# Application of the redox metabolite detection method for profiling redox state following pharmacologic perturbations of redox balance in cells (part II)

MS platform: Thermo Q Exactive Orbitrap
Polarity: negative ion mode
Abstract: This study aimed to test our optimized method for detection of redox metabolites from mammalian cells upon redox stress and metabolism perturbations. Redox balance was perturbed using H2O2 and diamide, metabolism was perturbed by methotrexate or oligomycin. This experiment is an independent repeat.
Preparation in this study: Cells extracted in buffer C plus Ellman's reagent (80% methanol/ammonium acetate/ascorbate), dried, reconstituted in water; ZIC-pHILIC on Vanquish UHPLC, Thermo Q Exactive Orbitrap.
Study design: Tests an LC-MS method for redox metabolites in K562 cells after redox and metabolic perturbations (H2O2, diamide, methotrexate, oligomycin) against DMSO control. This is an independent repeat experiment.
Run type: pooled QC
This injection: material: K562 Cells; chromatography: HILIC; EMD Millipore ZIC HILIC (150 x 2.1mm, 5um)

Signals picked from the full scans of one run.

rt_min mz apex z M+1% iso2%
9.25 458.082 4.0e5 - - -
9.27 624.069 5.2e5 - - -
9.27 501.047 1.5e5 1 9 -
9.28 316.035 6.5e5 - - -
9.28 254.034 3.8e5 - - -
9.28 501.218 3.4e5 - - -
9.30 647.140 1.2e5 1 25 -
9.30 626.065 8.6e4 - - -
9.30 471.106 5.8e4 - - -
9.32 255.233 8.5e5 - - -
9.32 73.030 8.1e5 - - -
9.32 174.708 7.1e5 - - -
9.32 521.034 6.1e5 - - -
9.32 354.065 5.4e5 - - -
9.32 549.059 4.6e5 - - -
9.34 351.029 1.1e5 - - -
9.34 514.019 9.5e4 - - -
9.34 273.000 6.1e4 - - -
9.34 351.093 5.6e4 - - -
9.35 86.001 6.3e5 - - -
9.35 350.050 5.6e5 - - -
9.35 72.993 5.5e5 - - -
9.35 393.048 3.3e5 - - -
9.37 646.052 7.5e4 - - -
9.39 175.341 1.0e6 - - -
9.39 175.277 8.6e5 - - -
9.39 231.062 5.8e5 - - -
9.39 364.991 5.1e5 - - -
9.39 625.068 4.4e5 - - -
9.39 346.138 3.8e5 - - -
9.41 550.061 9.6e4 - - -
9.41 566.041 7.1e4 - - -
9.41 386.113 6.6e4 - - -
9.42 157.014 9.7e5 - - -
9.42 253.002 5.7e5 - - -
9.42 351.035 5.0e5 - - -
9.42 225.100 4.7e5 - - -
9.42 463.001 3.0e5 - - -
9.44 487.201 1.3e5 1 19 -
9.44 389.015 1.0e5 - - -
9.44 389.003 6.1e4 - - -
9.46 315.013 1.0e6 1 3 -
9.46 375.016 6.9e5 - - -
9.46 391.033 4.2e5 - - -
9.46 603.085 4.1e5 - - -
9.46 261.073 4.0e5 - - -
9.46 393.014 3.3e5 1 11 16
9.48 520.036 6.5e4 - - -
9.48 234.992 5.7e4 - - -
9.50 478.069 4.2e5 1 7 -
9.50 565.038 4.1e5 - - -
9.50 396.961 2.9e5 - - -
9.50 393.049 2.8e5 - - -
9.50 373.028 2.5e5 1 8 -
9.50 305.052 2.3e5 - - -
9.51 685.138 6.6e4 - - -
9.51 372.032 5.8e4 - - -
9.53 207.015 9.5e5 - - -
9.53 535.027 7.7e5 - - -
9.53 306.986 4.0e5 - - -
9.53 295.885 3.3e5 - - -
9.53 529.087 2.5e5 1 10 -
9.53 571.054 2.5e5 - - -
9.53 498.042 2.2e5 - - -
9.53 283.265 2.1e5 - - -
9.53 229.959 1.9e5 - - -
9.53 342.056 1.9e5 - - -
9.53 350.977 1.8e5 - - -
9.53 663.154 1.8e5 - - -
9.53 321.047 1.7e5 - - -
9.53 500.051 1.6e5 - - -
9.53 376.041 1.5e5 - - -
9.55 375.038 3.1e5 - - -
9.55 389.050 6.9e4 - - -
9.57 483.106 5.4e5 - - -
9.57 114.056 2.8e5 - - -
9.57 281.249 2.5e5 - - -
9.57 397.130 1.9e5 1 8 -
9.57 331.052 1.3e5 - - -
9.57 533.116 1.2e5 - - -
9.57 323.062 1.1e5 - - -
9.57 346.057 1.1e5 - - -
9.57 573.033 1.1e5 - - -
9.57 639.155 1.0e5 - - -
9.59 690.175 2.8e5 1 30 8
9.60 89.025 8.1e5 - - -
9.60 386.067 4.3e5 1 15 -
9.60 369.057 3.6e5 - - -
9.60 550.118 2.3e5 1 6 -
9.60 213.017 2.1e5 - - -
9.60 573.148 2.0e5 1 11 -
9.60 349.042 1.8e5 - - -
9.60 556.107 1.3e5 - - -
9.60 412.064 1.1e5 - - -
9.60 251.052 9.2e4 - - -
9.60 490.875 9.2e4 - - -
9.60 314.112 9.1e4 - - -
9.60 299.880 8.3e4 - - -
9.62 341.052 8.9e5 - - -
9.64 154.062 6.2e5 - - -
9.64 717.193 5.9e5 - - -
9.64 397.116 5.3e5 - - -
9.64 307.074 3.6e5 1 2 -
9.64 138.020 3.4e5 - - -
9.64 80.965 3.0e5 - - -
9.64 110.985 2.2e5 - - -
9.64 339.057 2.1e5 - - -
9.64 337.042 1.8e5 - - -
9.64 383.047 1.5e5 - - -
9.64 666.174 1.1e5 - - -
9.64 257.982 1.1e5 - - -
9.64 312.086 1.1e5 - - -
9.64 328.129 1.1e5 - - -
9.64 366.068 9.2e4 - - -
9.64 396.999 8.3e4 - - -
9.64 261.150 8.3e4 - - -
9.64 300.120 8.0e4 - - -
9.64 226.997 8.0e4 - - -
9.64 568.129 8.0e4 - - -
9.64 484.109 7.6e4 - - -
9.64 449.108 6.9e4 - - -
9.64 282.075 6.5e4 - - -
9.66 287.102 3.3e5 - - -
9.67 95.962 9.2e5 - - -
9.67 688.215 6.9e5 1 25 4
9.67 365.126 6.7e5 1 15 1
9.67 505.145 5.6e5 - - -
9.67 257.091 5.0e5 1 15 -
9.67 218.036 4.9e5 - - -
9.67 900.261 3.8e5 - - -
9.67 123.993 3.7e5 - - -
9.67 130.088 3.2e5 - - -
9.67 724.228 3.1e5 - - -
9.67 196.073 2.4e5 - - -
9.67 96.973 2.1e5 - - -
9.67 264.161 1.5e5 - - -
9.67 374.087 1.4e5 - - -
9.67 470.169 1.1e5 - - -
9.67 492.875 1.0e5 - - -
9.67 118.005 1.0e5 - - -
9.67 294.052 1.0e5 - - -
9.67 527.128 9.0e4 - - -
9.67 356.075 8.5e4 - - -
9.67 258.062 7.8e4 - - -
9.67 265.020 7.2e4 - - -
9.67 380.074 7.2e4 - - -
9.67 249.171 6.4e4 - - -
9.69 548.191 1.0e6 1 23 3
9.69 237.125 2.7e5 - - -
9.69 306.051 2.1e5 - - -
9.69 228.065 1.6e5 - - -
9.71 695.249 6.9e5 1 41 10
9.71 147.043 6.8e5 - - -
9.71 167.035 6.4e5 - - -
9.71 315.081 5.4e5 1 14 -
9.71 226.049 5.3e5 - - -
9.71 337.094 4.8e5 1 3 -
9.71 514.138 3.4e5 1 7 -
9.71 200.070 3.3e5 - - -
9.71 533.139 2.8e5 - - -
9.71 98.974 2.3e5 - - -
9.71 338.074 2.1e5 - - -
9.71 322.079 2.1e5 - - -
9.71 220.033 2.0e5 - - -
9.71 185.969 1.9e5 - - -
9.71 445.092 1.8e5 - - -
9.71 242.080 1.7e5 - - -
9.71 873.242 1.7e5 - - -
9.71 534.160 1.5e5 - - -
9.71 484.148 1.4e5 - - -
9.71 498.148 9.2e4 - - -
9.71 319.048 8.8e4 - - -
9.71 537.022 8.5e4 - - -
9.71 249.150 8.2e4 - - -
9.71 315.070 7.9e4 - - -
9.71 320.063 7.5e4 - - -
9.71 243.075 7.2e4 - - -
9.71 249.044 7.1e4 - - -
9.71 337.077 6.5e4 - - -
9.73 659.234 4.2e5 1 17 -
9.73 506.148 6.9e4 1 23 -
9.75 146.053 9.3e5 - - -
9.75 156.030 9.3e5 - - -
9.75 168.028 7.9e5 - - -
9.75 143.108 7.8e5 - - -
9.75 152.060 4.3e5 - - -
9.75 112.041 4.3e5 - - -
9.75 146.039 3.6e5 - - -
9.75 344.061 3.2e5 1 4 -
9.75 174.964 2.9e5 - - -
9.75 357.108 2.4e5 - - -
9.75 88.004 1.9e5 - - -
9.75 81.046 1.5e5 - - -
9.75 245.056 1.4e5 - - -
9.75 244.072 1.3e5 - - -
9.75 323.063 1.3e5 - - -
9.75 331.046 1.1e5 - - -
9.75 512.178 1.1e5 - - -
9.75 681.219 8.0e4 - - -
9.75 409.100 7.8e4 - - -
